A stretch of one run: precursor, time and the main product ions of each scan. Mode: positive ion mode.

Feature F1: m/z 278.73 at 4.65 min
138.97 : 4, 148.73 : 49, 166.66 : 100, 181.52 : 2, 182.65 : 5, 184.46 : 10, 203.95 : 11, 204.58 : 91, 206.85 : 4, 242.48 : 12, 260.50 : 41, 278.94 : 54

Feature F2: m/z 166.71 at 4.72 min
119.88 : 29, 120.83 : 16, 139.13 : 5, 148.76 : 66, 163.94 : 4, 166.78 : 100

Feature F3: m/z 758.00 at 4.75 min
266.83 : 6, 280.81 : 20, 282.47 : 10, 296.83 : 4, 297.56 : 4, 298.38 : 100, 312.40 : 19, 325.17 : 2, 342.18 : 3, 354.70 : 3, 358.28 : 21, 372.45 : 5, 414.94 : 3, 428.78 : 39, 501.03 : 2, 502.66 : 70, 534.47 : 6, 652.76 : 2, 695.04 : 3, 713.33 : 2, 740.40 : 7, 757.92 : 10

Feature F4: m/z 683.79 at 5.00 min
224.81 : 2, 268.63 : 1, 284.77 : 2, 294.58 : 1, 298.54 : 1, 354.74 : 13, 356.36 : 1, 358.44 : 17, 386.10 : 2, 428.74 : 100, 444.73 : 1, 445.95 : 2, 460.44 : 6, 569.26 : 2, 683.84 : 8

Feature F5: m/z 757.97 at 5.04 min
264.59 : 2, 266.81 : 6, 268.13 : 3, 269.95 : 2, 280.82 : 9, 282.02 : 3, 284.50 : 2, 296.75 : 3, 297.77 : 5, 298.48 : 100, 312.62 : 5, 328.17 : 3, 344.55 : 3, 354.81 : 3, 358.48 : 21, 386.35 : 3, 414.77 : 5, 428.70 : 60, 460.22 : 7, 502.71 : 88, 657.91 : 5, 758.00 : 10

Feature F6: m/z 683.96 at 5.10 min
224.77 : 1, 268.55 : 2, 284.63 : 1, 298.52 : 3, 316.67 : 2, 354.69 : 10, 358.42 : 37, 371.66 : 1, 386.42 : 2, 428.72 : 100, 444.59 : 7, 446.49 : 1, 460.26 : 6, 520.40 : 1, 658.90 : 2, 666.47 : 4, 683.85 : 34

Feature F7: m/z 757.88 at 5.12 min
252.38 : 6, 266.80 : 6, 280.91 : 5, 282.66 : 4, 298.44 : 100, 312.63 : 5, 330.21 : 4, 354.95 : 3, 357.48 : 6, 358.50 : 10, 372.65 : 4, 386.52 : 4, 387.90 : 4, 414.80 : 7, 428.13 : 4, 428.83 : 21, 502.65 : 91, 518.62 : 4, 534.28 : 5, 740.51 : 11, 750.96 : 8, 757.75 : 14

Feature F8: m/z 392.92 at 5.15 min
112.20 : 3, 112.87 : 5, 113.82 : 3, 148.86 : 83, 149.90 : 46, 150.82 : 6, 162.95 : 4, 166.60 : 46, 167.59 : 16, 168.69 : 6, 180.81 : 2, 256.36 : 2, 258.83 : 5, 260.31 : 48, 261.47 : 61, 262.53 : 10, 277.15 : 3, 277.91 : 5, 278.69 : 56, 279.70 : 100, 280.70 : 25, 393.16 : 3

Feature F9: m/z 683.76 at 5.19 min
224.47 : 1, 225.71 : 4, 268.82 : 2, 325.16 : 2, 340.81 : 4, 354.54 : 12, 358.27 : 32, 370.74 : 4, 372.49 : 8, 427.51 : 2, 428.12 : 12, 428.76 : 100, 444.81 : 5, 451.38 : 2, 459.45 : 1, 460.46 : 4, 650.10 : 2, 666.57 : 2, 671.13 : 2, 684.04 : 6

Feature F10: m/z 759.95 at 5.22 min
266.76 : 9, 280.92 : 16, 282.79 : 7, 284.49 : 9, 297.68 : 7, 298.48 : 100, 299.51 : 45, 300.39 : 40, 312.57 : 11, 327.18 : 11, 354.66 : 7, 358.46 : 7, 428.76 : 44, 429.85 : 36, 430.76 : 12, 444.89 : 6, 502.61 : 54, 503.62 : 75, 504.68 : 83, 520.25 : 7, 740.98 : 12, 758.09 : 10

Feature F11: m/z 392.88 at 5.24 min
111.35 : 2, 112.79 : 8, 113.67 : 2, 148.88 : 82, 149.94 : 31, 151.00 : 5, 163.91 : 3, 166.63 : 27, 167.64 : 15, 168.72 : 4, 182.57 : 1, 199.24 : 3, 220.91 : 1, 257.70 : 2, 258.94 : 2, 259.98 : 12, 260.69 : 18, 261.49 : 46, 262.41 : 3, 278.60 : 38, 279.60 : 100, 280.76 : 13

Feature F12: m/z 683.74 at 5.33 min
224.43 : 1, 252.39 : 2, 268.67 : 2, 283.93 : 1, 284.57 : 5, 298.35 : 3, 312.24 : 2, 354.15 : 1, 354.78 : 21, 358.36 : 23, 370.34 : 2, 372.41 : 7, 386.67 : 1, 428.75 : 100, 444.12 : 5, 446.06 : 4, 459.05 : 1, 460.14 : 6, 460.94 : 3, 520.00 : 5, 683.67 : 22

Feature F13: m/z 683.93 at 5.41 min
223.95 : 1, 238.52 : 2, 268.72 : 4, 284.48 : 2, 297.64 : 2, 298.60 : 3, 354.65 : 11, 358.44 : 28, 371.02 : 2, 372.49 : 2, 386.37 : 2, 428.76 : 100, 444.78 : 11, 445.70 : 2, 459.59 : 1, 460.66 : 3, 650.57 : 5, 666.47 : 2, 683.88 : 31

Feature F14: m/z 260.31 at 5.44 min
146.69 : 9, 154.79 : 4, 168.55 : 7, 172.59 : 6, 182.51 : 26, 184.77 : 4, 195.64 : 2, 200.19 : 5, 224.77 : 17, 227.61 : 7, 228.62 : 1, 232.79 : 6, 242.44 : 100, 243.38 : 7

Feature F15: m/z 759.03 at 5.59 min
267.10 : 3, 280.88 : 14, 281.83 : 8, 282.75 : 4, 283.77 : 3, 296.75 : 3, 297.75 : 9, 298.53 : 95, 299.47 : 35, 312.59 : 17, 354.60 : 5, 358.49 : 13, 359.45 : 17, 414.75 : 7, 428.74 : 59, 429.81 : 25, 502.72 : 100, 503.75 : 48, 535.84 : 7, 662.18 : 5, 740.73 : 20, 758.88 : 19

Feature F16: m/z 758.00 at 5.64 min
238.58 : 6, 266.74 : 5, 280.61 : 12, 281.70 : 2, 282.48 : 3, 284.34 : 3, 298.40 : 100, 312.38 : 10, 342.23 : 2, 354.45 : 10, 357.83 : 2, 358.56 : 11, 368.80 : 5, 414.65 : 8, 428.62 : 39, 459.69 : 2, 460.75 : 3, 502.65 : 79, 518.50 : 3, 740.46 : 2, 751.74 : 2, 757.77 : 10

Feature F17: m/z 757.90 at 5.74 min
248.90 : 4, 264.62 : 2, 266.83 : 8, 280.85 : 11, 282.54 : 4, 297.65 : 5, 298.41 : 100, 312.49 : 6, 324.80 : 3, 342.29 : 4, 344.57 : 7, 354.93 : 11, 358.35 : 19, 372.55 : 4, 386.54 : 5, 414.67 : 6, 428.82 : 28, 444.56 : 5, 502.69 : 57, 518.62 : 2, 694.22 : 3, 740.09 : 2

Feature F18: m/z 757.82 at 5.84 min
266.56 : 8, 280.82 : 17, 282.24 : 9, 282.91 : 2, 296.51 : 4, 297.80 : 10, 298.49 : 100, 312.56 : 4, 344.34 : 3, 354.66 : 9, 358.32 : 32, 372.23 : 7, 386.49 : 3, 414.73 : 16, 428.62 : 37, 502.05 : 2, 502.70 : 82, 518.44 : 5, 534.20 : 4, 739.66 : 3, 740.38 : 4, 757.90 : 13

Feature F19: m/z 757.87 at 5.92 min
266.82 : 8, 280.89 : 3, 282.46 : 7, 284.67 : 4, 296.69 : 4, 298.42 : 100, 312.07 : 3, 312.71 : 6, 354.84 : 3, 356.35 : 3, 357.91 : 21, 358.54 : 20, 414.75 : 7, 428.12 : 4, 428.76 : 53, 502.64 : 47, 520.46 : 3, 532.06 : 6, 534.21 : 3, 575.44 : 2, 724.21 : 2, 757.83 : 7

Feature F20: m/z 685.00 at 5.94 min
270.03 : 3, 284.66 : 3, 298.60 : 3, 343.70 : 2, 354.75 : 8, 355.77 : 4, 357.95 : 4, 358.59 : 13, 359.48 : 9, 386.31 : 4, 387.27 : 7, 428.74 : 100, 429.79 : 74, 444.62 : 5, 445.57 : 6, 446.46 : 2, 461.10 : 8, 650.59 : 2, 667.00 : 5, 672.25 : 2, 683.04 : 5, 684.84 : 28

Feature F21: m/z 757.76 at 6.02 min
266.70 : 7, 280.78 : 17, 282.62 : 3, 284.56 : 3, 296.69 : 4, 297.72 : 5, 298.49 : 100, 312.40 : 7, 341.04 : 3, 344.75 : 2, 354.74 : 8, 356.80 : 2, 358.26 : 20, 372.50 : 3, 414.79 : 3, 428.74 : 38, 444.59 : 1, 446.69 : 2, 460.54 : 1, 502.72 : 78, 740.90 : 8, 758.05 : 3

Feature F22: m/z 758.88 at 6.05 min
266.79 : 3, 280.84 : 12, 282.33 : 4, 297.10 : 5, 298.47 : 100, 299.50 : 30, 312.32 : 7, 313.80 : 3, 340.89 : 4, 354.84 : 6, 358.32 : 9, 359.49 : 3, 414.80 : 4, 415.77 : 3, 428.80 : 50, 429.80 : 13, 502.13 : 11, 502.75 : 81, 503.70 : 22, 535.23 : 5, 740.24 : 5, 757.00 : 3

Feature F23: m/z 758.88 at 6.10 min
264.85 : 4, 266.57 : 10, 280.83 : 20, 282.31 : 13, 284.60 : 5, 297.93 : 31, 298.54 : 97, 299.55 : 12, 313.54 : 6, 354.88 : 6, 355.75 : 4, 356.56 : 4, 358.27 : 19, 359.39 : 11, 414.81 : 5, 428.79 : 54, 429.75 : 18, 502.73 : 100, 503.71 : 36, 724.71 : 5, 740.56 : 14, 758.83 : 6

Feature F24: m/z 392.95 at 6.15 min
112.33 : 11, 113.64 : 6, 148.87 : 90, 149.86 : 35, 150.94 : 9, 162.77 : 2, 166.65 : 39, 167.70 : 21, 168.64 : 4, 256.80 : 4, 259.38 : 21, 260.33 : 29, 261.24 : 78, 262.15 : 10, 278.34 : 31, 278.95 : 38, 279.70 : 100, 280.69 : 18, 323.58 : 2, 352.71 : 2, 391.17 : 9, 392.96 : 2

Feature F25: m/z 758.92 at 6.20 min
266.85 : 5, 280.84 : 10, 282.34 : 3, 284.53 : 3, 297.09 : 5, 298.46 : 100, 299.46 : 13, 312.25 : 7, 354.65 : 5, 358.40 : 16, 359.50 : 7, 372.31 : 5, 414.84 : 7, 415.76 : 2, 428.72 : 40, 429.77 : 13, 502.70 : 74, 503.75 : 25, 518.46 : 4, 534.91 : 4, 740.72 : 14, 758.82 : 7

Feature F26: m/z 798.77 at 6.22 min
475.98 : 100, 492.83 : 14, 651.73 : 39, 678.93 : 40, 719.09 : 42, 751.82 : 66, 755.26 : 76

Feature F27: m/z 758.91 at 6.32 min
264.67 : 4, 266.67 : 3, 280.84 : 16, 297.66 : 6, 298.47 : 100, 299.53 : 20, 312.65 : 8, 313.84 : 4, 354.84 : 6, 355.79 : 3, 358.29 : 15, 359.55 : 4, 372.54 : 6, 414.73 : 5, 428.70 : 45, 429.72 : 20, 502.76 : 91, 503.73 : 34, 534.51 : 7, 740.45 : 16, 741.73 : 5, 758.78 : 9

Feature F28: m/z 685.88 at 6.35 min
269.21 : 6, 294.75 : 3, 342.70 : 4, 354.79 : 15, 355.93 : 6, 356.83 : 9, 357.81 : 7, 358.53 : 17, 359.49 : 14, 360.48 : 8, 374.66 : 4, 428.80 : 79, 429.73 : 100, 430.74 : 80, 444.69 : 6, 445.80 : 6, 462.68 : 3, 667.63 : 5, 683.86 : 5, 686.01 : 15

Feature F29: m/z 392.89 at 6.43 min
111.70 : 3, 112.61 : 5, 113.60 : 5, 148.90 : 78, 149.86 : 51, 150.89 : 4, 166.64 : 22, 167.64 : 14, 168.55 : 5, 180.69 : 1, 185.02 : 2, 223.86 : 2, 258.56 : 5, 259.48 : 4, 260.47 : 47, 261.44 : 71, 262.46 : 3, 278.03 : 5, 278.70 : 56, 279.59 : 100, 280.38 : 5, 359.76 : 2

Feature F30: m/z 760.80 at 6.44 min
266.83 : 4, 280.75 : 9, 282.77 : 5, 297.70 : 10, 298.48 : 58, 299.56 : 45, 300.55 : 31, 301.50 : 5, 314.52 : 5, 358.34 : 13, 359.03 : 5, 360.44 : 11, 415.71 : 6, 428.66 : 18, 429.65 : 15, 430.80 : 33, 502.60 : 18, 503.66 : 28, 504.69 : 100, 505.72 : 14, 742.48 : 18, 743.78 : 6

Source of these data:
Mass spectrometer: LCQ Advantage
Study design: Pseudomonas aeruginosa PA14 was grown with or without the bile acid taurolithocholic acid (TLCA) to see how it alters specialized metabolism. Extracts were separated into fractions A-G and analysed by tandem MS, with media-only and media plus TLCA controls.
Treatment: untreated
Run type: medium control
Data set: Biofilm inhibitor taurolithocholic acid alters colony morphology, specialized metabolism, and virulence of Pseudomonas aeruginosa
